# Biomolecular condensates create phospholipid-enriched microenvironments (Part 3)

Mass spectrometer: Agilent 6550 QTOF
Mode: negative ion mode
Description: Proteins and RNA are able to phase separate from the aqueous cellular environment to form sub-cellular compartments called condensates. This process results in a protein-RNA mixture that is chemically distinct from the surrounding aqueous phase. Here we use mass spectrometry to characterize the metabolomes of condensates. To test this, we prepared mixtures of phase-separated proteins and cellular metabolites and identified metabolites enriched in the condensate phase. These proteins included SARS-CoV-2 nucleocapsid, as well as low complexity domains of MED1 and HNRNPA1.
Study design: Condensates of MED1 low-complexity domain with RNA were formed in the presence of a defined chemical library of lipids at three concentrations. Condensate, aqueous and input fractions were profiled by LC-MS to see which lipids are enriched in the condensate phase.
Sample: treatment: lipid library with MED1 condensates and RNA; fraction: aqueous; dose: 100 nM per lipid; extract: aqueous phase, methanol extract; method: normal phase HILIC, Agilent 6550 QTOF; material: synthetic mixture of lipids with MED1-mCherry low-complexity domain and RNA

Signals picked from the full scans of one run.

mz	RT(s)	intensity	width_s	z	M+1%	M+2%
209.082	1559	2.2e4	6	-	-	-
502.928	1559	2.1e4	4	-	-	-
167.071	1559	1.8e4	83	-	-	-
197.081	1559	1.8e4	117	-	-	-
339.181	1559	1.8e4	91	-	-	-
266.150	1559	1.7e4	14	-	-	-
367.177	1559	1.6e4	57	-	-	-
345.054	1559	1.4e4	15	-	-	-
600.904	1559	1.4e4	4	-	-	-
297.170	1559	1.3e4	110	-	-	-
421.163	1559	1.3e4	7	-	-	-
270.143	1559	1.2e4	44	-	-	-
351.181	1559	1.2e4	26	-	-	-
325.197	1559	1.1e4	27	-	-	-
406.951	1559	1.1e4	6	-	-	-
267.122	1559	1.0e4	17	-	-	-
698.881	1559	1.0e4	5	-	-	-
295.180	1559	1.0e4	46	-	-	-
212.137	1559	9.9e3	30	-	-	-
249.114	1559	9.8e3	20	-	-	-
131.945	1559	9.5e3	24	-	-	-
382.959	1559	8.5e3	7	-	-	-
213.036	1559	8.4e3	32	-	-	-
166.062	1559	7.9e3	24	-	-	-
128.996	1559	7.4e3	5	-	-	-
113.926	1559	6.8e3	9	-	-	-
341.160	1559	6.3e3	17	-	-	-
183.066	1559	5.8e3	18	-	-	-
284.158	1559	5.4e3	13	-	-	-
221.117	1559	5.2e3	6	-	-	-
289.180	1559	4.9e3	7	-	-	-
325.166	1560	1.6e4	121	-	-	-
383.206	1560	1.4e4	106	-	-	-
786.968	1560	7.3e3	8	-	-	-
981.018	1560	5.8e3	22	-	-	-
137.025	1560	5.6e3	7	-	-	-
169.087	1560	4.8e3	20	-	-	-
158.940	1561	2.2e4	104	-	-	-
399.200	1561	2.2e4	166	-	-	-
103.024	1561	2.2e4	55	-	-	-
416.199	1561	1.5e4	93	-	-	-
711.056	1561	1.2e4	11	-	-	-
413.207	1561	1.2e4	15	-	-	-
115.040	1561	1.1e4	48	-	-	-
282.106	1561	6.1e3	25	-	-	-
232.978	1561	5.7e3	5	-	-	-
359.016	1562	2.7e4	47	-	-	-
673.099	1562	2.0e4	23	-	-	-
236.038	1562	1.7e4	171	-	-	-
163.040	1562	1.4e4	84	-	-	-
428.214	1562	1.1e4	34	-	-	-
201.025	1562	9.9e3	6	-	-	-
697.041	1562	9.8e3	12	-	-	-
259.079	1562	9.8e3	41	-	-	-
376.986	1562	8.5e3	37	-	-	-
179.015	1562	7.9e3	26	-	-	-
304.115	1562	6.8e3	6	-	-	-
351.021	1563	2.6e4	47	-	-	-
173.027	1563	1.8e4	171	-	-	-
365.034	1563	1.4e4	51	-	-	-
281.041	1563	9.7e3	24	-	-	-
681.066	1563	8.4e3	13	-	-	-
34.968	1563	7.6e3	5	-	-	-
289.067	1563	7.2e3	13	-	-	-
659.083	1564	2.2e4	59	-	-	-
348.058	1564	9.5e3	29	-	-	-
695.081	1564	9.2e3	9	-	-	-
203.946	1565	1.1e4	53	-	-	-
347.168	1565	1.1e4	53	-	-	-
201.087	1565	9.7e3	25	-	-	-
213.149	1565	7.7e3	38	-	-	-
345.151	1566	9.8e3	40	-	-	-
147.030	1566	9.6e3	28	-	-	-
366.015	1566	8.2e3	12	-	-	-
103.039	1566	8.0e3	18	-	-	-
227.164	1566	7.5e3	37	-	-	-
351.121	1566	6.8e3	10	-	-	-
297.006	1567	1.7e4	165	-	-	-
162.043	1567	9.0e3	43	-	-	-
407.025	1567	7.1e3	8	-	-	-
183.004	1567	6.7e3	30	-	-	-
657.126	1568	2.1e4	70	-	-	-
351.045	1568	1.4e4	76	-	-	-
649.159	1568	1.0e4	26	-	-	-
100.012	1568	8.8e3	31	-	-	-
239.067	1568	7.1e3	11	-	-	-
308.194	1569	1.4e4	99	-	-	-
332.041	1569	1.4e4	71	-	-	-
326.989	1569	1.3e4	49	-	-	-
664.116	1569	1.1e4	29	-	-	-
255.124	1569	8.5e3	43	-	-	-
225.002	1569	8.0e3	13	-	-	-
115.004	1569	7.7e3	15	-	-	-
269.004	1569	6.9e3	5	-	-	-
651.105	1570	8.3e3	12	-	-	-
208.995	1571	1.3e4	64	-	-	-
223.011	1571	1.2e4	63	-	-	-
227.092	1571	1.1e4	81	-	-	-
161.020	1571	9.8e3	18	-	-	-
222.017	1571	7.7e3	20	-	-	-
